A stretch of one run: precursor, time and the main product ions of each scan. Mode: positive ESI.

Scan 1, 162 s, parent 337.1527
mz <- c(159.0494, 160.0592, 188.0750, 190.0689, 209.0834, 211.0785, 241.1423, 251.0871, 272.8839, 277.0985, 315.1411, 318.0033, 321.1420, 337.1551)
intensity <- c(6, 6, 6, 6, 7, 6, 6, 6, 6, 11, 8, 6, 10, 100)

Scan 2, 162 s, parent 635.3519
mz <- c(109.0291, 153.0544, 197.0809, 241.1101, 303.1482, 304.1457, 306.9691, 347.1673, 391.1939, 392.2012, 435.2189, 436.2237, 479.2526, 603.3154)
intensity <- c(31, 21, 34, 21, 28, 16, 16, 88, 65, 26, 100, 22, 28, 21)

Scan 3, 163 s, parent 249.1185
mz <- c(130.0869, 135.0869, 173.0587, 174.0693, 183.0662, 187.0810, 189.0494, 194.9488, 205.0896, 212.0229, 227.1047, 230.9518, 246.8267, 249.1161)
intensity <- c(4, 5, 3, 10, 4, 8, 3, 4, 11, 3, 18, 5, 3, 100)

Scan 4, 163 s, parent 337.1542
mz <- c(129.0506, 173.0819, 206.0889, 217.1125, 233.0894, 243.1505, 277.2410, 295.1889, 296.8874, 308.9031, 314.0960, 314.1189, 316.9724, 337.1546)
intensity <- c(13, 18, 16, 19, 14, 20, 12, 15, 13, 13, 17, 15, 14, 100)

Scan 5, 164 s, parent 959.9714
mz <- c(513.3249, 567.8559, 593.6485, 593.7919, 639.4897, 651.0434, 657.7078, 789.6980, 800.1712, 822.1519, 829.7612, 922.0215, 958.0064, 959.9687)
intensity <- c(15, 19, 17, 14, 21, 12, 12, 12, 13, 21, 16, 21, 13, 100)

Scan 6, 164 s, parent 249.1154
mz <- c(123.1158, 127.0045, 139.0074, 156.0069, 157.0483, 175.0794, 176.0461, 231.0263, 233.0715)
intensity <- c(53, 32, 42, 33, 86, 8, 35, 100, 59)

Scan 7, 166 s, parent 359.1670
mz <- c(99.0534, 151.1040, 189.0444, 207.0613, 218.0764, 225.0665, 233.0813, 261.1328, 277.0984, 288.8869, 305.8544, 347.1747, 348.8754, 359.1692)
intensity <- c(7, 8, 16, 7, 7, 6, 10, 6, 11, 8, 6, 7, 7, 100)

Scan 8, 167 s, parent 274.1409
mz <- c(84.0476, 89.0620, 172.1352, 185.0798, 196.9063, 198.1047, 251.0411, 251.1187, 254.9926, 263.1131, 265.0969, 269.9176, 272.1385, 274.1417)
intensity <- c(15, 38, 20, 22, 12, 17, 15, 30, 13, 17, 15, 16, 16, 100)

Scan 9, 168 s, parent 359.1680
mz <- c(89.0591, 173.0836, 195.0768, 195.1079, 217.1962, 251.0877, 253.0977, 341.1448, 341.2401, 342.2495, 343.0273, 343.1555, 348.0487, 359.1643)
intensity <- c(9, 16, 9, 8, 12, 10, 16, 9, 9, 9, 10, 12, 9, 100)

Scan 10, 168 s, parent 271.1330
mz <- c(161.0639, 174.0738, 189.0433, 193.0749, 198.9306, 215.0589, 218.0934, 227.1004, 233.0667, 234.9529, 249.1178, 252.9654, 253.9647, 271.1308)
intensity <- c(7, 10, 6, 7, 7, 7, 7, 11, 7, 24, 29, 12, 7, 100)

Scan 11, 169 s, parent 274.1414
mz <- c(97.0688, 123.1156, 138.1272, 154.0648, 189.0393, 193.0687, 195.0587, 216.9406, 232.0588, 235.9517, 237.0247, 237.1534, 257.2448, 274.1406)
intensity <- c(21, 38, 18, 39, 17, 20, 20, 22, 29, 27, 25, 22, 47, 100)

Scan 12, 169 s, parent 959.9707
mz <- c(477.1609, 547.9363, 561.2481, 746.7085, 780.0333, 789.9636, 798.0558, 803.8525, 812.6750, 882.3586, 902.0059, 916.5049, 954.8751, 959.9706)
intensity <- c(9, 8, 16, 9, 9, 13, 10, 11, 11, 8, 11, 15, 22, 100)

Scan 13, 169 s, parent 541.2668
mz <- c(249.9279, 314.3268, 368.8753, 382.7859, 416.2599, 427.2637, 461.8681, 466.7800, 498.4810, 507.4949, 508.0014, 519.0023, 539.2639, 541.2715)
intensity <- c(21, 34, 20, 22, 21, 24, 21, 20, 25, 98, 28, 42, 100, 26)

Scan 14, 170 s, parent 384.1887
mz <- c(89.0554, 133.0135, 133.0850, 160.0581, 173.0761, 189.0557, 261.1284, 339.3904, 356.8071, 365.7080, 370.1570, 381.6768, 382.1724, 384.1850)
intensity <- c(4, 4, 8, 4, 7, 4, 7, 5, 5, 6, 4, 9, 8, 100)

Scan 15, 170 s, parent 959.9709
mz <- c(510.2408, 529.8350, 533.6799, 646.7011, 673.9614, 677.9749, 737.0839, 741.5286, 750.7343, 805.9501, 847.9767, 922.0065, 942.3477, 959.9650)
intensity <- c(22, 21, 23, 24, 12, 19, 14, 23, 17, 12, 19, 20, 18, 100)

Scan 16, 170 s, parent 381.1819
mz <- c(129.0509, 133.0835, 159.0664, 173.0847, 207.0547, 217.1042, 275.8825, 305.1617, 334.1550, 347.1696, 349.1902, 357.1784, 379.2130, 381.1789)
intensity <- c(10, 10, 10, 10, 11, 30, 10, 8, 10, 13, 9, 11, 8, 100)

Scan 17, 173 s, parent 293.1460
mz <- c(133.0855, 166.0951, 174.0762, 183.0795, 187.0220, 189.0468, 196.0876, 207.0578, 227.1099, 233.0714, 251.0838, 271.1327, 277.0977, 293.1451)
intensity <- c(3, 3, 3, 3, 3, 3, 8, 2, 5, 5, 8, 10, 6, 100)

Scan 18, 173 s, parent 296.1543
mz <- c(89.0603, 89.0776, 139.0503, 181.0477, 193.0724, 202.1057, 271.0645, 273.1259, 279.2367, 282.0247, 286.0648, 293.1512, 294.1478, 296.1531)
intensity <- c(8, 4, 7, 5, 3, 5, 3, 4, 4, 5, 4, 4, 17, 100)

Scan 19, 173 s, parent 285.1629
mz <- c(89.0602, 131.0241, 133.0866, 177.1190, 195.1643, 201.0037, 213.0054, 219.0826, 248.9491, 261.1134, 264.0602, 279.9549, 283.1712, 285.1660)
intensity <- c(63, 42, 100, 50, 67, 49, 37, 41, 37, 40, 59, 41, 51, 53)

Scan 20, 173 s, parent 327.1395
mz <- c(117.0903, 163.0400, 165.0194, 167.0762, 203.1116, 225.0661, 232.8332, 233.0673, 249.1217, 251.0785, 275.1844, 304.1356, 308.9020, 325.2041)
intensity <- c(13, 14, 12, 15, 25, 27, 13, 42, 12, 35, 14, 100, 13, 21)

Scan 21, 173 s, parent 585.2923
mz <- c(257.0516, 351.0960, 426.0798, 439.2823, 445.0948, 452.7423, 452.8104, 525.3002, 530.7635, 534.8192, 539.1620, 563.3925, 583.2948, 585.2886)
intensity <- c(12, 8, 16, 10, 10, 7, 9, 26, 8, 10, 11, 8, 77, 100)

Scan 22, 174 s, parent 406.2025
mz <- c(90.0645, 125.0716, 201.0692, 217.0991, 225.0695, 322.9960, 332.8710, 349.1605, 350.1077, 386.0909, 387.6882, 403.6946, 404.1979, 406.1992)
intensity <- c(7, 5, 7, 7, 7, 7, 5, 5, 6, 5, 6, 10, 6, 100)

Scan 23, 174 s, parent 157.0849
mz <- c(95.0254, 120.9776, 123.0838, 129.0912, 157.0835)
intensity <- c(11, 18, 6, 5, 100)

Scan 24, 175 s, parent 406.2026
mz <- c(133.0849, 217.8712, 221.0738, 261.1353, 284.8689, 333.1784, 349.2234, 352.8762, 370.8810, 380.2040, 383.1840, 388.8948, 403.6905, 406.1989)
intensity <- c(5, 3, 3, 5, 3, 3, 3, 4, 5, 4, 4, 4, 5, 100)

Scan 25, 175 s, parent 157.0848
mz <- c(102.9654, 115.0041, 124.9732, 157.0836)
intensity <- c(11, 7, 9, 100)

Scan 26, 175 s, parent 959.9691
mz <- c(295.1482, 318.2346, 490.9908, 579.7769, 726.1763, 727.9474, 756.1197, 788.5079, 803.7435, 812.3069, 831.1628, 842.5986, 957.9702, 959.9701)
intensity <- c(9, 8, 10, 8, 9, 9, 14, 12, 11, 11, 10, 9, 15, 100)

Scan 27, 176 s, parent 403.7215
mz <- c(104.0694, 133.0875, 153.0534, 160.0564, 207.0589, 217.1020, 237.0922, 305.1591, 316.1174, 322.0996, 330.8463, 349.1861, 350.2052, 401.1544)
intensity <- c(58, 97, 46, 56, 58, 100, 48, 50, 45, 46, 53, 48, 51, 56)

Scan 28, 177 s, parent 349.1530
mz <- c(132.1047, 189.0421, 207.0543, 233.0700, 251.0784, 277.0927, 278.1037, 281.8867, 297.8305, 303.1057, 326.1493, 326.6591, 339.6616, 347.2094)
intensity <- c(7, 16, 9, 16, 10, 21, 7, 6, 6, 6, 100, 13, 10, 6)

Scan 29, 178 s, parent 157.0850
mz <- c(102.9706, 120.9803, 124.9710, 134.0380, 139.0781, 151.9869, 157.0828)
intensity <- c(7, 6, 9, 8, 4, 6, 100)

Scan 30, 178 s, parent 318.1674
mz <- c(173.0875, 206.8905, 210.1564, 213.9263, 224.8883, 229.1386, 230.1429, 240.1538, 261.0554, 273.1140, 292.0389, 296.8643, 316.1248, 318.1633)
intensity <- c(11, 15, 19, 9, 15, 31, 10, 9, 12, 7, 11, 11, 12, 100)

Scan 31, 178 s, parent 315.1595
mz <- c(89.0622, 149.0632, 174.0730, 215.0622, 228.1259, 228.8872, 233.0665, 240.1195, 253.1570, 255.0493, 276.9146, 283.0461, 299.1510, 315.1589)
intensity <- c(35, 27, 17, 22, 21, 15, 18, 25, 15, 16, 18, 15, 16, 100)

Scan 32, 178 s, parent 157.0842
mz <- c(123.0778, 157.0838)
intensity <- c(1, 100)

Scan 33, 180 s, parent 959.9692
mz <- c(96.0807, 270.1055, 498.4883, 612.4297, 660.1500, 752.9761, 769.0035, 806.1051, 842.1822, 857.8066, 876.5889, 882.4566, 957.9861, 959.9626)
intensity <- c(8, 8, 12, 10, 18, 9, 10, 10, 9, 11, 8, 10, 11, 100)

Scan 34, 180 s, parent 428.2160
mz <- c(134.0933, 137.0573, 217.1040, 261.1297, 283.1840, 303.8630, 314.9044, 323.1327, 351.9176, 372.8750, 385.2025, 394.0159, 401.2046, 428.2165)
intensity <- c(21, 15, 33, 32, 23, 20, 15, 16, 20, 16, 17, 17, 19, 100)

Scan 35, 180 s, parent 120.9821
mz <- c(84.9612, 102.9728, 104.0123, 108.9527, 120.9814)
intensity <- c(100, 80, 19, 4, 19)

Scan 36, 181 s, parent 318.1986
mz <- c(89.0595, 107.0739, 124.0792, 131.0734, 133.0874, 134.0897, 164.1045, 177.1124, 199.1249, 221.1375, 223.1577, 239.1498, 283.1764, 298.1023)
intensity <- c(100, 8, 7, 5, 72, 11, 8, 39, 9, 7, 5, 10, 5, 5)

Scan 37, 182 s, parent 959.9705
mz <- c(163.0373, 474.0066, 491.7958, 499.5738, 507.5112, 671.7104, 714.1676, 768.6744, 776.1680, 825.1302, 882.6721, 957.0868, 957.9744, 959.9710)
intensity <- c(18, 38, 24, 21, 22, 16, 21, 30, 16, 23, 14, 21, 32, 100)

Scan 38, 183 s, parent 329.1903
mz <- c(87.0459, 107.0711, 167.0844, 177.1084, 188.0981, 218.0103, 227.1295, 256.8298, 270.0698, 280.9287, 288.9214, 311.1328, 312.1404, 329.1933)
intensity <- c(48, 71, 36, 41, 45, 45, 41, 46, 37, 47, 36, 56, 45, 100)

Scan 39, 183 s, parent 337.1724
mz <- c(160.0562, 181.0468, 227.1017, 254.1455, 263.0750, 266.9583, 269.9265, 276.8989, 284.6863, 308.9071, 328.8879, 329.1861, 329.6910, 337.1694)
intensity <- c(27, 24, 26, 37, 23, 28, 33, 24, 33, 24, 26, 82, 39, 100)

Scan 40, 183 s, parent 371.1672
mz <- c(109.1019, 139.0536, 181.0454, 189.0432, 223.0193, 245.0447, 257.8500, 261.0833, 291.1310, 337.6765, 348.8733, 355.9269, 369.1177, 369.1955)
intensity <- c(47, 46, 100, 40, 45, 40, 28, 31, 38, 44, 36, 46, 47, 77)

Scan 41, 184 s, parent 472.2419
mz <- c(133.0860, 167.0744, 173.0877, 242.0632, 246.0133, 259.1218, 299.1855, 331.8408, 373.1867, 383.9081, 403.4091, 441.0277, 451.0256, 472.2404)
intensity <- c(35, 35, 26, 43, 31, 38, 33, 30, 26, 32, 26, 26, 27, 100)

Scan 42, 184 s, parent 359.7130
mz <- c(89.0593, 133.0864, 166.0906, 177.1126, 188.1038, 210.1170, 233.0741, 262.1276, 277.0952, 310.0955, 337.1716, 337.6724, 351.2014, 351.7011)
intensity <- c(100, 78, 56, 35, 72, 29, 27, 24, 30, 25, 34, 27, 89, 30)

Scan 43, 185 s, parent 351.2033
mz <- c(89.0606, 90.0661, 133.0861, 134.0947, 166.0889, 175.0936, 177.1117, 188.1039, 210.1136, 221.1395, 239.1508, 283.1779, 327.2113, 351.2016)
intensity <- c(99, 14, 100, 18, 56, 15, 58, 32, 20, 35, 34, 25, 17, 15)

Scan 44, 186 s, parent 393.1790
mz <- c(167.0553, 175.0960, 189.0440, 232.0628, 251.0774, 253.0881, 277.0916, 277.1132, 348.6595, 359.2148, 360.1865, 370.1733, 370.6749, 391.2366)
intensity <- c(10, 10, 10, 10, 27, 13, 13, 14, 8, 10, 20, 100, 25, 14)

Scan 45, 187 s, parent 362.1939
mz <- c(84.0782, 89.0607, 115.0774, 133.0905, 151.1201, 177.1151, 226.9307, 251.9649, 263.0792, 265.1155, 274.9336, 282.8666, 285.8785, 286.1739)
intensity <- c(72, 100, 74, 79, 70, 74, 71, 92, 100, 72, 79, 76, 83, 56)

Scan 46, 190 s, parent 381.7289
mz <- c(89.0613, 133.0889, 147.0855, 188.1053, 210.1160, 221.1394, 232.1299, 240.1139, 249.1091, 262.1251, 348.9101, 353.9247, 359.1918, 373.2140)
intensity <- c(57, 63, 44, 95, 73, 49, 100, 74, 39, 75, 40, 40, 46, 80)

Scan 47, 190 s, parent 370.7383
mz <- c(89.0614, 133.0847, 144.0732, 155.0976, 157.0768, 177.1157, 181.0558, 188.1063, 207.0512, 243.1502, 291.0278, 313.2068, 356.8555, 362.7250)
intensity <- c(45, 100, 25, 26, 24, 67, 22, 25, 22, 34, 23, 22, 27, 43)

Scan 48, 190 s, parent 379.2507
mz <- c(151.0950, 173.0850, 193.1372, 199.1256, 210.1223, 240.1149, 246.1317, 262.1313, 322.9656, 332.2257, 338.8600, 361.8702, 364.9564, 373.2131)
intensity <- c(51, 65, 60, 67, 62, 100, 51, 85, 72, 60, 54, 57, 77, 81)

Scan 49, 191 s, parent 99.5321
mz <- c(79.0140, 88.1626, 88.5638, 90.5225, 91.0246, 99.5329)
intensity <- c(34, 5, 24, 76, 50, 100)

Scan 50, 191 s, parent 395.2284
mz <- c(89.0601, 133.0859, 134.0909, 135.0903, 144.0761, 177.1126, 188.1034, 210.1166, 217.1043, 221.1397, 232.1284, 283.1741, 284.1778, 327.2014)
intensity <- c(78, 100, 10, 7, 11, 42, 36, 14, 7, 24, 10, 17, 7, 8)

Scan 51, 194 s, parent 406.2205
mz <- c(89.0596, 117.0919, 133.0863, 146.0937, 155.0975, 164.1097, 175.0956, 177.1131, 195.1174, 221.1380, 239.1478, 247.1501, 283.1752, 406.2195)
intensity <- c(52, 8, 100, 6, 14, 10, 13, 81, 7, 22, 6, 7, 14, 24)

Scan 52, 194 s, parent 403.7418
mz <- c(89.0596, 107.0725, 133.0862, 155.0986, 177.1117, 199.1256, 205.0883, 221.1411, 239.1548, 243.1573, 265.1690, 283.1770, 368.1989, 395.2208)
intensity <- c(68, 15, 100, 5, 58, 12, 4, 18, 7, 6, 4, 13, 4, 4)

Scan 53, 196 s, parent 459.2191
mz <- c(189.0388, 207.0529, 225.0717, 233.0678, 251.0820, 277.0978, 425.2248, 425.7313, 426.2193, 428.2290, 428.7375, 436.2161, 436.7109, 437.2150)
intensity <- c(10, 6, 5, 21, 14, 13, 31, 18, 11, 12, 6, 100, 37, 23)

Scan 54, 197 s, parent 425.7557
mz <- c(89.0599, 133.0856, 155.0979, 175.0969, 177.1141, 189.0466, 210.1184, 221.1368, 239.1536, 262.1300, 283.1777, 327.2013, 406.7473, 417.7426)
intensity <- c(58, 100, 9, 8, 84, 9, 9, 38, 7, 7, 22, 9, 7, 17)

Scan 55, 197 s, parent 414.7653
mz <- c(89.0598, 133.0853, 134.0924, 148.1024, 177.1120, 178.1201, 219.1297, 221.1406, 237.0473, 245.2757, 263.0497, 358.9726, 371.1571, 377.1884)
intensity <- c(100, 91, 17, 21, 99, 17, 20, 25, 16, 18, 17, 20, 17, 19)

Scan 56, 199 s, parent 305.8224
mz <- c(161.0652, 189.0396, 205.0625, 207.0557, 219.0786, 233.0694, 240.1091, 251.0856, 262.1216, 267.0867, 271.8781, 277.0962, 304.1163, 305.8186)
intensity <- c(7, 15, 6, 21, 8, 15, 7, 14, 11, 10, 7, 18, 6, 100)

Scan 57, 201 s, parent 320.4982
mz <- c(133.0865, 143.0673, 184.9352, 189.0441, 189.9046, 196.0847, 207.0582, 233.0742, 234.0722, 240.1136, 251.0808, 262.1207, 271.1427, 277.0953)
intensity <- c(71, 35, 39, 67, 36, 100, 50, 84, 39, 62, 44, 99, 46, 59)

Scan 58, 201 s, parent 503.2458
mz <- c(189.0421, 207.0565, 233.0717, 251.0812, 277.0966, 303.1113, 458.2279, 469.2517, 469.7572, 470.2539, 472.2585, 480.2392, 480.7422, 481.2418)
intensity <- c(14, 14, 25, 40, 21, 8, 10, 33, 18, 8, 17, 100, 36, 15)

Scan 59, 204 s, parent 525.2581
mz <- c(189.0445, 207.0531, 233.0697, 251.0816, 458.2299, 458.7294, 480.2381, 491.2610, 491.7594, 492.2679, 494.2735, 502.2549, 502.7563, 503.2537)
intensity <- c(15, 26, 29, 28, 11, 9, 23, 47, 19, 14, 26, 100, 50, 13)

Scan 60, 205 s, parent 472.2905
mz <- c(89.0593, 116.0807, 133.0861, 134.0868, 151.0999, 155.1092, 177.1133, 199.1225, 221.1397, 260.0558, 283.1712, 328.2070, 371.2323, 445.2805)
intensity <- c(36, 7, 100, 14, 10, 7, 49, 7, 7, 6, 15, 8, 7, 7)

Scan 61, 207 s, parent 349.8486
mz <- c(133.0869, 134.0877, 174.0747, 189.0432, 196.0831, 207.0534, 210.1204, 233.0701, 240.1158, 249.1195, 251.0844, 277.0887, 321.1267, 349.8470)
intensity <- c(12, 6, 5, 5, 7, 7, 5, 17, 11, 7, 17, 7, 13, 100)

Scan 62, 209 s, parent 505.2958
mz <- c(89.0580, 108.0735, 133.0861, 135.1037, 161.0670, 177.1133, 239.1644, 254.0949, 265.1771, 277.8840, 310.9073, 336.1495, 404.8790, 488.1312)
intensity <- c(65, 68, 92, 69, 67, 85, 72, 85, 71, 100, 57, 59, 70, 70)

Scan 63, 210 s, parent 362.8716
mz <- c(89.0584, 133.0872, 164.1077, 177.1140, 183.0762, 189.0452, 221.1383, 233.0722, 265.1612, 283.1756, 345.0501, 345.2325, 353.1522, 357.2027)
intensity <- c(81, 100, 18, 67, 12, 11, 18, 11, 16, 32, 12, 10, 10, 13)

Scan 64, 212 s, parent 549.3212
mz <- c(89.0599, 107.0672, 131.0685, 133.0873, 144.0760, 166.0893, 177.1142, 188.1031, 199.1235, 221.1366, 254.1489, 295.6952, 546.8345, 549.3237)
intensity <- c(55, 22, 25, 84, 15, 16, 100, 19, 22, 59, 16, 21, 19, 26)

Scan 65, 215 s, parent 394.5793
mz <- c(89.0605, 107.0704, 131.0663, 133.0862, 155.0973, 164.1073, 177.1137, 178.1123, 179.1157, 221.1385, 239.1493, 283.1753, 327.2043, 371.2347)
intensity <- c(57, 8, 8, 100, 17, 16, 59, 7, 9, 21, 10, 34, 11, 8)

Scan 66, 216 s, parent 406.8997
mz <- c(89.0597, 102.0672, 107.0707, 124.0783, 131.0706, 133.0862, 146.0919, 155.0975, 177.1127, 221.1371, 233.0681, 243.1504, 251.0763, 283.1750)
intensity <- c(58, 8, 6, 8, 7, 100, 9, 10, 59, 21, 7, 7, 8, 11)

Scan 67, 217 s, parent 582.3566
mz <- c(89.0609, 133.0840, 177.1106, 199.1237, 200.0579, 221.1363, 405.2162, 415.1316, 437.9032, 454.2429, 505.3040, 536.2968, 545.8538, 561.5363)
intensity <- c(58, 100, 83, 50, 50, 49, 44, 47, 55, 62, 45, 46, 44, 51)

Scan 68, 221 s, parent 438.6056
mz <- c(89.0602, 102.0670, 117.0920, 124.0802, 133.0865, 146.0957, 155.0993, 164.1040, 166.0881, 177.1127, 199.1270, 221.1396, 283.1745, 327.1999)
intensity <- c(59, 9, 8, 12, 100, 14, 19, 8, 9, 78, 10, 24, 25, 12)

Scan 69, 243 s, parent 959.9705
mz <- c(164.0775, 315.1305, 411.9485, 676.9723, 707.9313, 778.6708, 789.0905, 841.9639, 860.7377, 899.9843, 946.1398, 955.8459, 957.8393, 959.9628)
intensity <- c(15, 10, 11, 16, 14, 11, 14, 10, 12, 16, 16, 15, 18, 100)

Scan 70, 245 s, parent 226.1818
mz <- c(95.0856, 111.0782, 163.1487, 177.0184, 180.1819, 183.1163, 197.1272, 202.2024, 206.9822, 209.1148, 226.1837)
intensity <- c(30, 22, 20, 19, 3, 32, 26, 5, 69, 24, 100)

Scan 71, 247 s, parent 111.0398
mz <- c(88.0223, 97.8779, 99.0148, 101.0979)
intensity <- c(100, 11, 37, 6)

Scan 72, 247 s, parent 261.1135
mz <- c(159.0220, 214.2105, 240.9392, 243.0990, 245.1467, 261.1116)
intensity <- c(7, 7, 8, 7, 7, 100)

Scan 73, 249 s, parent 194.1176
mz <- c(89.0565, 134.0669, 135.0432, 135.1135, 149.1280, 158.9687, 174.9699, 176.1119, 176.9836, 179.0896, 185.0786)
intensity <- c(65, 57, 53, 37, 43, 33, 43, 17, 100, 43, 46)

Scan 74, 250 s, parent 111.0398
mz <- c(74.9733, 79.0189, 87.0055, 87.0702, 88.0222, 91.0261, 96.0107, 97.0307, 109.0340)
intensity <- c(42, 54, 69, 8, 65, 100, 8, 57, 9)

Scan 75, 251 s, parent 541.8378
mz <- c(103.0778, 177.1110, 205.1639, 224.1664, 233.0660, 239.1447, 251.0875, 369.6732, 387.2121, 436.8022, 524.4490, 532.7675, 534.0494, 540.1810)
intensity <- c(77, 69, 54, 62, 61, 64, 100, 53, 86, 63, 58, 63, 58, 60)

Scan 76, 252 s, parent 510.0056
mz <- c(89.0595, 102.0652, 133.0859, 134.1323, 166.0890, 168.1217, 175.0981, 177.1138, 283.1768, 383.8519, 446.8498, 498.4987, 499.0004, 507.4961)
intensity <- c(37, 17, 100, 10, 11, 10, 30, 47, 28, 10, 10, 11, 12, 55)

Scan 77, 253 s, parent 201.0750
mz <- c(176.9729, 178.0405, 178.9739, 191.1607, 201.0729)
intensity <- c(4, 11, 6, 4, 100)

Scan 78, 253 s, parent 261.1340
mz <- c(219.1718, 222.9184, 230.9387, 235.0526, 261.1306)
intensity <- c(5, 13, 7, 5, 100)

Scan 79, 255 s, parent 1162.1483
mz <- c(177.0860, 233.0893, 241.1416, 242.1460, 242.1774, 403.1622, 575.8919, 815.1371, 904.6888, 943.9941, 944.9971, 953.7142, 970.3179, 1029.5393)
intensity <- c(10, 11, 100, 11, 9, 9, 11, 11, 9, 41, 8, 9, 12, 9)

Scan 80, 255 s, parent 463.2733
mz <- c(144.0764, 147.1008, 196.0952, 265.1587, 268.0880, 286.8907, 301.1090, 342.2283, 374.8181, 428.8764, 446.8568, 447.2687, 450.6998, 461.3036)
intensity <- c(41, 100, 34, 42, 53, 37, 48, 40, 32, 34, 32, 37, 38, 33)

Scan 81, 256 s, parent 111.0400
mz <- c(79.0139, 87.0030, 88.0232, 90.0063, 92.9485, 97.0264, 99.0122)
intensity <- c(6, 56, 43, 28, 57, 95, 100)

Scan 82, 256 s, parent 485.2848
mz <- c(103.0734, 131.0601, 133.0850, 147.0988, 161.0667, 227.1281, 363.9719, 380.6597, 420.4586, 427.8136, 429.8499, 459.3157, 482.9045, 485.2862)
intensity <- c(17, 17, 40, 25, 23, 25, 20, 18, 20, 19, 23, 16, 25, 100)

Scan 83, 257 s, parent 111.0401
mz <- c(79.0176, 88.0204, 92.9419, 96.0078, 99.0129, 109.0404)
intensity <- c(91, 19, 58, 22, 100, 74)

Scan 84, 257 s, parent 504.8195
mz <- c(89.0613, 103.0776, 117.0940, 133.0854, 161.1167, 168.1044, 177.1124, 197.1258, 202.1269, 337.0760, 388.9626, 435.8413, 467.3998, 498.5040)
intensity <- c(49, 100, 30, 63, 30, 23, 45, 27, 31, 23, 25, 23, 26, 24)

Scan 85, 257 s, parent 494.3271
mz <- c(117.0916, 133.0858, 147.1026, 177.1118, 221.1340, 271.0714, 320.2242, 327.2051, 354.2204, 399.3635, 409.8189, 422.3482, 492.2874, 492.7949)
intensity <- c(100, 69, 35, 37, 29, 29, 27, 29, 32, 28, 33, 29, 58, 41)

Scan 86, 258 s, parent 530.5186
mz <- c(101.0575, 103.0783, 133.0831, 161.1181, 233.0689, 263.1307, 266.8473, 271.1239, 323.7991, 395.4848, 507.4923, 512.5080, 519.5344, 527.3345)
intensity <- c(61, 93, 87, 64, 88, 71, 61, 65, 63, 64, 100, 68, 61, 77)

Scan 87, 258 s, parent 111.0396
mz <- c(74.9754, 87.0057, 88.0189, 96.0068, 99.0104, 105.0154, 109.0361)
intensity <- c(63, 61, 7, 12, 19, 94, 100)

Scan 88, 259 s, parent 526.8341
mz <- c(89.0610, 103.0759, 117.0853, 133.0866, 146.0917, 161.1176, 166.0917, 177.1116, 189.0478, 208.1414, 251.0830, 322.1234, 412.1940, 524.4704)
intensity <- c(25, 100, 15, 55, 11, 12, 10, 14, 13, 13, 11, 10, 10, 12)

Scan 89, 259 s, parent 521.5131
mz <- c(103.0769, 133.0850, 152.0626, 177.1140, 231.0343, 283.1758, 302.3192, 438.9236, 453.4526, 455.9373, 498.5000, 507.5077, 507.9988, 519.3445)
intensity <- c(55, 46, 43, 43, 33, 40, 38, 34, 33, 35, 100, 64, 37, 36)

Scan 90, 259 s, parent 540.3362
mz <- c(89.0570, 103.0750, 104.0788, 113.9604, 129.0887, 133.0859, 147.1008, 177.1123, 251.0803, 339.9428, 408.8569, 433.2384, 468.7702, 473.2699)
intensity <- c(24, 100, 29, 18, 27, 33, 56, 32, 25, 18, 16, 30, 16, 19)

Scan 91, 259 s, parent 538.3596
mz <- c(89.0608, 103.0764, 117.0921, 131.0723, 133.0902, 147.1004, 148.1037, 153.1105, 173.0989, 177.1118, 219.1156, 505.5935, 516.5133, 536.3295)
intensity <- c(13, 100, 23, 14, 20, 20, 13, 15, 16, 20, 13, 11, 13, 16)

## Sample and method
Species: Homo sapiens
Instrument: maXis
This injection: clinical group: healthy; method: C18 reverse phase, ESI positive, maXis; material: facial skin swab; extract: ethanol-water 1:1
Dataset: Shiseido skin samples
MassIVE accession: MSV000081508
